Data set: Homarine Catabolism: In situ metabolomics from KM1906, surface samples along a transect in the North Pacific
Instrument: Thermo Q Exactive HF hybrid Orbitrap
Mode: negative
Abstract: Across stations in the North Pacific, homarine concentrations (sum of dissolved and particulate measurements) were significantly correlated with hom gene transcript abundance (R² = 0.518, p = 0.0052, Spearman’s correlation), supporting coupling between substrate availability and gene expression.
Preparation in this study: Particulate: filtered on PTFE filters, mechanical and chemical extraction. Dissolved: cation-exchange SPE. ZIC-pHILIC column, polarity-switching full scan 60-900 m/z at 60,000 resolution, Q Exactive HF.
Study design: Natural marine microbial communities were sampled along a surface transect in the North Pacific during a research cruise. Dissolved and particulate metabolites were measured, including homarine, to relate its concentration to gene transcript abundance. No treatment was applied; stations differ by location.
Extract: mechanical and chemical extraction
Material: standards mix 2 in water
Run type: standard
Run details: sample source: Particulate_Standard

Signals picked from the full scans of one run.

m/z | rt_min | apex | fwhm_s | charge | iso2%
254.882 | 7.11 | 1.2e6 | 27 | - | -
252.884 | 7.11 | 1.1e6 | 27 | - | -
110.035 | 7.11 | 6.4e5 | 11 | - | -
96.976 | 7.12 | 9.0e5 | 7 | - | -
89.023 | 7.14 | 1.7e6 | 24 | - | -
80.964 | 7.14 | 7.9e5 | 39 | - | -
116.927 | 7.20 | 8.1e5 | 7 | - | -
61.987 | 7.24 | 3.2e6 | 17 | - | -
96.976 | 7.30 | 9.5e5 | 15 | - | -
61.987 | 7.37 | 3.1e6 | 7 | - | -
95.979 | 7.37 | 1.4e6 | 159 | - | -
61.017 | 7.37 | 6.9e5 | 12 | - | -
212.235 | 7.37 | 4.0e5 | 11 | - | -
106.040 | 7.39 | 2.0e6 | 4 | - | -
83.024 | 7.39 | 5.4e5 | 5 | - | -
107.035 | 7.39 | 4.5e5 | 4 | - | -
76.969 | 7.41 | 4.0e6 | 445 | - | -
138.022 | 7.42 | 1.4e7 | 18 | 1 | 5
389.966 | 7.42 | 4.4e5 | 15 | - | -
116.928 | 7.45 | 1.2e6 | 14 | - | -
311.989 | 7.45 | 6.5e5 | 18 | 1 | -
61.987 | 7.50 | 3.5e6 | 13 | - | -
106.040 | 7.50 | 1.4e6 | 6 | - | -
96.976 | 7.50 | 8.9e5 | 13 | - | -
83.024 | 7.50 | 6.7e5 | 5 | - | -
109.040 | 7.50 | 4.6e5 | 4 | - | -
137.035 | 7.51 | 5.9e6 | 21 | - | -
135.030 | 7.54 | 8.7e5 | 10 | - | -
93.045 | 7.56 | 3.7e6 | 23 | - | -
138.038 | 7.57 | 4.2e5 | 22 | - | -
74.993 | 7.60 | 8.7e5 | 47 | - | -
135.030 | 7.63 | 1.1e6 | 5 | 1 | -
61.017 | 7.65 | 5.7e5 | 12 | - | -
267.074 | 7.66 | 6.2e6 | 22 | 1 | -
61.987 | 7.66 | 3.0e6 | 6 | - | -
211.912 | 7.66 | 4.6e5 | 5 | - | -
95.979 | 7.69 | 1.4e6 | 53 | - | -
156.005 | 7.72 | 1.2e6 | 25 | - | -
157.005 | 7.74 | 4.1e5 | 24 | - | -
155.001 | 7.77 | 3.6e7 | 24 | - | -
156.997 | 7.77 | 1.7e6 | 24 | - | -
406.945 | 7.77 | 5.7e5 | 24 | - | -
61.987 | 7.83 | 3.1e6 | 12 | - | -
328.968 | 7.83 | 5.4e5 | 24 | 1 | -
96.976 | 7.90 | 8.9e5 | 12 | - | -
106.040 | 7.94 | 1.8e6 | 5 | - | -
146.081 | 7.94 | 1.2e6 | 24 | - | -
83.024 | 7.94 | 5.8e5 | 5 | - | -
107.035 | 7.94 | 4.7e5 | 5 | - | -
109.040 | 7.94 | 4.5e5 | 5 | - | -
106.040 | 8.07 | 1.7e6 | 5 | - | -
61.987 | 8.12 | 2.8e6 | 5 | - | -
208.934 | 8.12 | 1.0e6 | 25 | - | -
182.012 | 8.16 | 1.4e6 | 20 | 1 | -
96.976 | 8.16 | 8.7e5 | 19 | - | -
214.081 | 8.18 | 4.5e5 | 9 | - | -
210.932 | 8.19 | 4.2e5 | 24 | - | -
61.987 | 8.22 | 2.9e6 | 8 | - | -
106.040 | 8.22 | 9.1e5 | 5 | - | -
258.057 | 8.24 | 5.5e5 | 19 | 1 | -
242.078 | 8.25 | 5.5e6 | 19 | 1 | -
256.060 | 8.25 | 1.5e6 | 20 | - | -
95.979 | 8.34 | 1.2e6 | 7 | - | -
96.976 | 8.36 | 8.8e5 | 4 | - | -
74.993 | 8.39 | 1.4e6 | 51 | - | -
150.041 | 8.42 | 1.7e6 | 19 | 1 | -
61.987 | 8.45 | 2.9e6 | 16 | - | -
96.976 | 8.46 | 9.1e5 | 5 | - | -
74.993 | 8.51 | 1.6e6 | 4 | - | -
96.976 | 8.52 | 8.3e5 | 5 | - | -
405.961 | 8.52 | 5.1e5 | 23 | - | -
154.017 | 8.54 | 2.3e7 | 22 | 1 | 1
375.108 | 8.55 | 6.4e5 | 24 | 1 | -
61.987 | 8.58 | 2.7e6 | 5 | - | -
327.984 | 8.61 | 6.6e5 | 22 | - | -
71.013 | 8.64 | 7.9e5 | 19 | - | -
61.987 | 8.73 | 2.8e6 | 4 | - | -
95.979 | 8.73 | 1.4e6 | 77 | - | -
90.970 | 8.76 | 6.6e5 | 73 | - | -
96.976 | 8.82 | 9.4e5 | 6 | - | -
292.892 | 8.84 | 4.0e5 | 46 | - | -
61.987 | 8.85 | 2.6e6 | 6 | - | -
232.925 | 8.87 | 1.0e6 | 84 | - | -
310.902 | 8.87 | 4.9e5 | 46 | - | -
187.097 | 8.88 | 4.1e5 | 90 | - | -
61.987 | 8.94 | 2.7e6 | 7 | - | -
194.905 | 8.96 | 1.9e6 | 266 | - | -
96.976 | 8.96 | 8.7e5 | 9 | - | -
124.006 | 9.02 | 7.9e5 | 4 | - | -
90.970 | 9.03 | 6.8e5 | 20 | - | -
95.975 | 9.03 | 4.1e5 | 91 | - | -
216.124 | 9.05 | 5.8e5 | 21 | - | -
219.087 | 9.08 | 1.5e6 | 17 | 1 | -
96.976 | 9.11 | 8.8e5 | 10 | - | -
282.085 | 9.12 | 7.0e6 | 19 | 1 | 2
106.040 | 9.12 | 1.5e6 | 7 | - | -
83.024 | 9.12 | 6.7e5 | 4 | - | -
109.039 | 9.12 | 5.6e5 | 11 | - | -
61.987 | 9.15 | 2.6e6 | 15 | - | -
391.572 | 9.17 | 2.3e6 | 25 | 2 | -
784.151 | 9.17 | 1.8e6 | 24 | 1 | 11
116.928 | 9.18 | 1.4e6 | 132 | - | -
227.045 | 9.24 | 1.1e6 | 40 | - | -
74.993 | 9.26 | 1.9e6 | 38 | - | -
455.098 | 9.29 | 1.8e6 | 44 | 1 | -
375.950 | 9.29 | 6.1e5 | 22 | - | -
124.006 | 9.30 | 1.5e7 | 23 | - | -
96.976 | 9.30 | 8.7e5 | 9 | - | -
79.956 | 9.30 | 5.1e5 | 23 | - | -
126.002 | 9.32 | 6.9e5 | 22 | - | -
297.973 | 9.35 | 9.7e5 | 24 | - | -
96.976 | 9.36 | 8.9e5 | 4 | - | -
106.040 | 9.39 | 1.3e6 | 7 | - | -
345.098 | 9.41 | 5.9e5 | 26 | - | -
96.976 | 9.44 | 9.1e5 | 4 | - | -
61.017 | 9.51 | 5.5e5 | 11 | - | -
211.912 | 9.51 | 3.9e5 | 11 | - | -
96.976 | 9.53 | 8.0e5 | 11 | - | -
103.039 | 9.54 | 1.6e7 | 21 | 1 | -
141.066 | 9.54 | 1.3e7 | 16 | - | -
239.115 | 9.54 | 5.5e6 | 17 | 1 | -
85.028 | 9.54 | 1.5e6 | 20 | 1 | -
283.079 | 9.54 | 3.9e5 | 25 | - | -
117.018 | 9.56 | 5.1e6 | 20 | 1 | -
203.056 | 9.56 | 3.0e6 | 21 | - | -
61.987 | 9.56 | 2.6e6 | 14 | - | -
181.046 | 9.56 | 6.9e5 | 15 | - | -
73.028 | 9.57 | 8.0e5 | 47 | - | -
424.147 | 9.57 | 5.4e5 | 13 | 1 | -
142.069 | 9.59 | 8.2e5 | 18 | - | -
377.022 | 9.65 | 4.2e5 | 23 | - | -
96.976 | 9.69 | 8.6e5 | 5 | - | -
189.076 | 9.71 | 5.5e5 | 22 | 1 | -
139.960 | 9.72 | 5.6e5 | 16 | - | -
344.041 | 9.74 | 5.5e6 | 17 | 1 | 3
304.104 | 9.74 | 4.8e5 | 20 | - | -
96.976 | 9.75 | 8.8e5 | 4 | - | -
262.094 | 9.77 | 1.4e6 | 21 | 1 | -
90.970 | 9.80 | 9.5e5 | 38 | - | -
106.040 | 9.89 | 8.8e5 | 3 | - | -
253.093 | 9.92 | 6.8e6 | 15 | 1 | -
174.954 | 9.92 | 5.3e5 | 136 | - | -
61.987 | 9.94 | 2.6e6 | 8 | - | -
218.049 | 9.95 | 5.8e5 | 23 | - | -
208.934 | 9.97 | 4.6e5 | 44 | - | -
106.040 | 9.98 | 2.3e6 | 4 | - | -
83.024 | 9.98 | 7.7e5 | 4 | - | -
107.035 | 9.98 | 6.4e5 | 4 | - | -
174.059 | 9.98 | 6.2e5 | 20 | - | -
109.040 | 9.98 | 6.0e5 | 5 | - | -
132.056 | 9.98 | 4.0e5 | 5 | - | -
91.029 | 9.98 | 3.9e5 | 5 | - | -
96.976 | 10.01 | 9.1e5 | 18 | - | -
116.928 | 10.07 | 1.3e6 | 94 | - | -
95.979 | 10.10 | 1.3e6 | 35 | - | -
61.987 | 10.12 | 2.6e6 | 24 | - | -
154.017 | 10.15 | 1.5e7 | 24 | - | -
83.024 | 10.15 | 4.5e5 | 5 | - | -
327.984 | 10.15 | 4.4e5 | 25 | - | -
96.976 | 10.19 | 8.1e5 | 9 | - | -
155.021 | 10.21 | 5.3e5 | 21 | - | -
107.035 | 10.21 | 4.6e5 | 10 | - | -
83.024 | 10.32 | 4.6e5 | 5 | - | -
664.119 | 10.35 | 6.5e5 | 22 | - | -
187.061 | 10.36 | 2.2e6 | 24 | - | -
132.983 | 10.44 | 6.2e5 | 49 | - | -
154.947 | 10.46 | 3.1e6 | 57 | - | -
196.054 | 10.46 | 4.7e5 | 29 | - | -
310.902 | 10.46 | 4.5e5 | 106 | - | -
90.970 | 10.49 | 1.2e6 | 40 | - | -
173.957 | 10.50 | 7.4e5 | 145 | - | -
195.051 | 10.52 | 6.9e6 | 28 | - | -
61.017 | 10.52 | 4.5e5 | 7 | - | -
96.976 | 10.53 | 8.6e5 | 23 | - | -
95.979 | 10.56 | 1.3e6 | 37 | - | -
61.987 | 10.58 | 2.6e6 | 9 | - | -
96.976 | 10.66 | 9.1e5 | 4 | - | -
61.987 | 10.71 | 2.4e6 | 4 | - | -
96.976 | 10.71 | 8.6e5 | 4 | - | -
172.957 | 10.72 | 7.1e6 | 147 | - | -
232.925 | 10.72 | 1.1e6 | 134 | - | -
154.947 | 10.74 | 3.3e6 | 89 | - | -
132.983 | 10.77 | 6.3e5 | 10 | - | -
292.892 | 10.78 | 3.9e5 | 109 | - | -
96.976 | 10.80 | 8.1e5 | 8 | - | -
83.024 | 10.81 | 4.6e5 | 15 | - | -
61.017 | 10.92 | 3.9e5 | 8 | - | -
95.979 | 10.94 | 1.1e6 | 4 | - | -
107.035 | 10.94 | 4.6e5 | 10 | - | -
61.987 | 10.95 | 2.5e6 | 22 | - | -
96.976 | 10.95 | 8.4e5 | 7 | - | -
146.045 | 11.09 | 7.9e5 | 20 | 1 | -
95.979 | 11.14 | 1.1e6 | 16 | - | -
132.056 | 11.14 | 6.3e5 | 4 | - | -
157.061 | 11.14 | 4.1e5 | 16 | - | -
346.056 | 11.15 | 1.0e6 | 40 | - | -
132.983 | 11.15 | 7.9e5 | 23 | - | -
225.099 | 11.17 | 3.3e6 | 19 | 1 | -
214.081 | 11.17 | 4.5e5 | 25 | - | -
109.040 | 11.20 | 6.3e5 | 17 | - | -
83.024 | 11.20 | 6.1e5 | 18 | - | -
106.040 | 11.21 | 2.5e6 | 17 | 1 | -
107.035 | 11.21 | 8.5e5 | 9 | - | -
76.990 | 11.23 | 7.0e5 | 79 | - | -
61.017 | 11.26 | 4.8e5 | 11 | - | -
138.022 | 11.27 | 2.8e6 | 9 | - | -
116.927 | 11.27 | 9.9e5 | 5 | - | -
75.993 | 11.27 | 5.8e5 | 83 | - | -
61.987 | 11.29 | 2.4e6 | 21 | - | -
662.103 | 11.30 | 1.2e6 | 25 | 1 | 8
152.001 | 11.30 | 7.3e5 | 23 | - | -
540.054 | 11.32 | 4.0e5 | 23 | - | -
214.081 | 11.35 | 4.6e5 | 5 | - | -
95.979 | 11.38 | 1.2e6 | 13 | - | -
116.928 | 11.38 | 9.6e5 | 75 | - | -
96.976 | 11.38 | 8.2e5 | 12 | - | -
88.039 | 11.41 | 4.2e5 | 24 | - | -
138.022 | 11.42 | 4.0e6 | 13 | - | -
132.983 | 11.45 | 9.7e5 | 18 | - | -
203.056 | 11.47 | 4.9e5 | 25 | 1 | -
96.976 | 11.50 | 7.7e5 | 12 | - | -
106.040 | 11.51 | 2.7e6 | 6 | - | -
145.051 | 11.51 | 4.2e5 | 4 | - | -
132.056 | 11.51 | 4.0e5 | 12 | - | -
95.979 | 11.57 | 1.1e6 | 20 | - | -
61.987 | 11.62 | 2.3e6 | 11 | - | -
106.040 | 11.62 | 1.9e6 | 6 | 1 | -
76.990 | 11.70 | 7.7e5 | 32 | - | -
132.983 | 11.71 | 1.2e6 | 15 | - | -
214.081 | 11.79 | 4.3e5 | 9 | 1 | -
132.983 | 11.92 | 1.3e6 | 15 | - | -
134.960 | 11.97 | 7.8e5 | 175 | - | -
118.022 | 11.97 | 5.9e5 | 4 | - | -
76.990 | 12.00 | 8.0e5 | 5 | - | -
106.040 | 12.03 | 1.6e6 | 12 | - | -
132.983 | 12.03 | 1.3e6 | 5 | - | -
61.987 | 12.07 | 1.9e6 | 8 | - | -
61.017 | 12.07 | 6.5e5 | 5 | - | -
95.979 | 12.13 | 1.0e6 | 67 | - | -
558.065 | 12.15 | 1.3e6 | 20 | 1 | -
118.022 | 12.16 | 2.8e6 | 20 | - | -
96.976 | 12.16 | 6.9e5 | 38 | - | -
99.008 | 12.18 | 1.3e6 | 19 | - | -
171.006 | 12.18 | 7.7e5 | 31 | - | -
156.999 | 12.18 | 5.4e5 | 17 | - | -
117.018 | 12.21 | 6.2e7 | 19 | - | -
73.028 | 12.22 | 6.1e6 | 20 | 1 | -
119.023 | 12.22 | 6.1e5 | 19 | - | -
167.997 | 12.32 | 2.1e6 | 23 | - | -
76.990 | 12.33 | 9.0e5 | 20 | - | -
607.078 | 12.33 | 4.5e5 | 15 | 1 | -
302.534 | 12.35 | 7.9e5 | 15 | - | -
75.993 | 12.36 | 8.3e5 | 66 | - | -
606.075 | 12.38 | 2.3e6 | 16 | - | -
61.017 | 12.39 | 5.8e5 | 10 | - | -
106.040 | 12.41 | 1.3e6 | 6 | 1 | -
107.035 | 12.41 | 5.3e5 | 6 | - | -
109.040 | 12.41 | 4.5e5 | 11 | - | -
161.045 | 12.42 | 3.9e5 | 32 | - | -
61.987 | 12.45 | 1.8e6 | 19 | - | -
341.109 | 12.47 | 3.3e6 | 14 | 1 | -
96.969 | 12.47 | 4.1e5 | 30 | - | -
75.993 | 12.56 | 8.1e5 | 14 | - | -
214.081 | 12.56 | 3.9e5 | 12 | 1 | -
61.987 | 12.60 | 1.8e6 | 10 | - | -
106.040 | 12.63 | 9.0e5 | 5 | - | -
221.060 | 12.63 | 8.0e5 | 21 | - | -
96.976 | 12.69 | 6.4e5 | 15 | - | -
61.987 | 12.77 | 1.6e6 | 4 | - | -
106.040 | 12.83 | 1.0e6 | 5 | - | -
75.993 | 12.83 | 8.0e5 | 13 | - | -
229.012 | 12.86 | 5.9e5 | 25 | - | -
61.987 | 12.87 | 1.6e6 | 7 | - | -
259.023 | 12.92 | 1.0e6 | 30 | 1 | -
305.088 | 12.93 | 1.6e6 | 15 | 1 | -
76.990 | 12.95 | 9.5e5 | 45 | - | -
75.993 | 12.97 | 8.7e5 | 8 | - | -
61.987 | 13.04 | 1.4e6 | 6 | - | -
132.056 | 13.10 | 4.5e5 | 4 | - | -
106.040 | 13.12 | 2.4e6 | 5 | 1 | -
107.035 | 13.12 | 8.4e5 | 5 | - | -
83.024 | 13.12 | 6.7e5 | 4 | - | -
109.040 | 13.12 | 6.6e5 | 4 | - | -
91.029 | 13.12 | 4.1e5 | 4 | - | -
76.990 | 13.18 | 1.0e6 | 6 | - | -
61.987 | 13.24 | 1.4e6 | 5 | - | -
565.048 | 13.25 | 2.0e6 | 15 | 1 | 5
106.040 | 13.25 | 1.9e6 | 6 | - | -
186.947 | 13.27 | 1.6e7 | 21 | 1 | 35
83.024 | 13.27 | 5.5e5 | 5 | - | -
109.040 | 13.27 | 5.5e5 | 6 | - | -
150.970 | 13.30 | 4.8e6 | 20 | - | -
75.993 | 13.33 | 9.5e5 | 22 | - | -
282.021 | 13.33 | 4.8e5 | 18 | - | -
61.987 | 13.34 | 1.4e6 | 7 | - | -
76.990 | 13.36 | 1.1e6 | 14 | - | -
95.979 | 13.55 | 7.7e5 | 53 | - | -
96.976 | 13.58 | 5.0e5 | 5 | - | -
362.051 | 13.60 | 6.8e5 | 28 | 1 | -
61.987 | 13.63 | 1.4e6 | 5 | - | -
106.040 | 13.71 | 1.4e6 | 5 | - | -
107.035 | 13.71 | 4.6e5 | 8 | - | -
61.987 | 13.72 | 1.4e6 | 11 | - | -
61.017 | 13.74 | 5.0e5 | 13 | - | -
106.040 | 13.75 | 1.5e6 | 5 | - | -
214.082 | 13.75 | 4.3e5 | 7 | - | -
742.070 | 13.78 | 5.9e5 | 23 | 1 | -
75.993 | 13.80 | 9.6e5 | 30 | - | -
76.990 | 13.81 | 1.0e6 | 23 | - | -
214.081 | 13.87 | 3.9e5 | 5 | 1 | -
61.987 | 13.89 | 1.3e6 | 10 | - | -
75.993 | 13.92 | 8.9e5 | 8 | - | -
76.990 | 13.96 | 1.1e6 | 27 | - | -
138.970 | 13.98 | 4.3e6 | 19 | 1 | 10
136.939 | 14.02 | 4.8e5 | 8 | - | -
61.987 | 14.04 | 1.3e6 | 8 | - | -
191.019 | 14.07 | 6.2e5 | 19 | 1 | -
689.089 | 14.10 | 1.4e6 | 14 | 1 | -
75.993 | 14.16 | 9.4e5 | 10 | - | -
344.041 | 14.16 | 8.4e5 | 16 | - | -
611.145 | 14.16 | 6.8e5 | 15 | 1 | -
96.959 | 14.17 | 6.2e6 | 24 | - | -
214.081 | 14.17 | 3.9e5 | 12 | - | -
61.987 | 14.19 | 1.3e6 | 7 | - | -
136.939 | 14.19 | 6.6e5 | 12 | - | -
61.017 | 14.25 | 4.5e5 | 5 | - | -
75.993 | 14.27 | 1.0e6 | 8 | - | -
95.979 | 14.36 | 7.4e5 | 15 | - | -
61.987 | 14.37 | 1.2e6 | 7 | - | -
166.965 | 14.40 | 1.9e6 | 21 | - | -
134.960 | 14.40 | 7.3e5 | 140 | - | -
106.040 | 14.43 | 1.6e6 | 4 | - | -
61.987 | 14.43 | 1.4e6 | 15 | - | -
76.990 | 14.43 | 1.1e6 | 7 | - | -
107.035 | 14.43 | 5.7e5 | 4 | - | -
109.040 | 14.43 | 4.5e5 | 4 | - | -
75.993 | 14.48 | 9.7e5 | 16 | - | -
96.976 | 14.51 | 4.5e5 | 10 | - | -
76.990 | 14.54 | 1.2e6 | 4 | - | -
96.976 | 14.61 | 5.5e5 | 24 | - | -
75.993 | 14.67 | 9.6e5 | 6 | - | -
95.979 | 14.70 | 6.5e5 | 10 | - | -
75.993 | 14.73 | 9.8e5 | 5 | - | -
61.987 | 14.75 | 1.3e6 | 12 | - | -
75.993 | 14.87 | 9.3e5 | 9 | - | -
95.979 | 14.87 | 6.7e5 | 7 | - | -
61.987 | 14.88 | 1.2e6 | 9 | - | -
106.040 | 15.00 | 1.5e6 | 5 | 1 | -
109.040 | 15.00 | 5.1e5 | 5 | - | -
83.024 | 15.00 | 4.9e5 | 5 | - | -
76.990 | 15.02 | 1.2e6 | 30 | - | -
133.984 | 15.02 | 5.6e5 | 203 | - | -
75.993 | 15.03 | 9.6e5 | 7 | - | -
61.987 | 15.17 | 1.2e6 | 14 | - | -
76.990 | 15.19 | 1.2e6 | 9 | - | -
75.993 | 15.23 | 9.8e5 | 6 | - | -
95.979 | 15.29 | 6.5e5 | 23 | - | -
61.017 | 15.31 | 4.6e5 | 10 | - | -
106.040 | 15.32 | 1.2e6 | 4 | - | -
133.984 | 15.32 | 5.6e5 | 8 | - | -
75.993 | 15.34 | 9.8e5 | 5 | - | -
61.987 | 15.37 | 1.1e6 | 5 | - | -
61.987 | 15.44 | 1.1e6 | 7 | - | -
75.993 | 15.47 | 1.0e6 | 14 | - | -
76.990 | 15.49 | 1.1e6 | 20 | - | -
106.040 | 15.53 | 1.5e6 | 14 | - | -
80.964 | 15.56 | 5.8e5 | 54 | - | -
95.979 | 15.59 | 6.4e5 | 20 | - | -
133.984 | 15.59 | 5.8e5 | 33 | - | -
134.981 | 15.61 | 6.8e5 | 256 | - | -
272.884 | 15.62 | 4.6e5 | 105 | - | -
61.987 | 15.64 | 1.3e6 | 14 | - | -
214.081 | 15.64 | 4.5e5 | 8 | 1 | -
101.023 | 15.67 | 1.2e6 | 8 | - | -
95.979 | 15.73 | 6.4e5 | 23 | - | -
76.990 | 15.76 | 1.2e6 | 19 | - | -
116.928 | 15.77 | 2.6e6 | 108 | - | -
194.905 | 15.79 | 2.6e6 | 106 | - | -
101.023 | 15.79 | 1.3e6 | 159 | - | -
148.961 | 15.79 | 8.2e5 | 218 | - | -
61.987 | 15.80 | 1.2e6 | 5 | - | -
106.040 | 15.85 | 2.4e6 | 11 | - | -
134.960 | 15.85 | 6.9e5 | 253 | - | -
107.035 | 15.85 | 6.9e5 | 10 | - | -
109.040 | 15.86 | 7.5e5 | 11 | - | -
83.024 | 15.86 | 7.3e5 | 5 | - | -
91.029 | 15.86 | 4.2e5 | 11 | - | -
214.081 | 15.92 | 4.7e5 | 19 | 1 | -
133.984 | 15.94 | 5.9e5 | 45 | - | -
75.993 | 15.96 | 1.1e6 | 19 | - | -
76.990 | 16.08 | 1.3e6 | 13 | - | -
132.056 | 16.14 | 5.2e5 | 24 | - | -
195.906 | 16.17 | 4.4e5 | 106 | - | -
76.990 | 16.23 | 1.2e6 | 25 | - | -
61.017 | 16.24 | 4.2e5 | 7 | - | -
95.979 | 16.26 | 6.5e5 | 19 | - | -
83.024 | 16.33 | 7.9e5 | 10 | - | -
95.979 | 16.38 | 5.6e5 | 5 | - | -
61.987 | 16.42 | 1.0e6 | 5 | - | -
134.981 | 16.42 | 6.2e5 | 12 | - | -
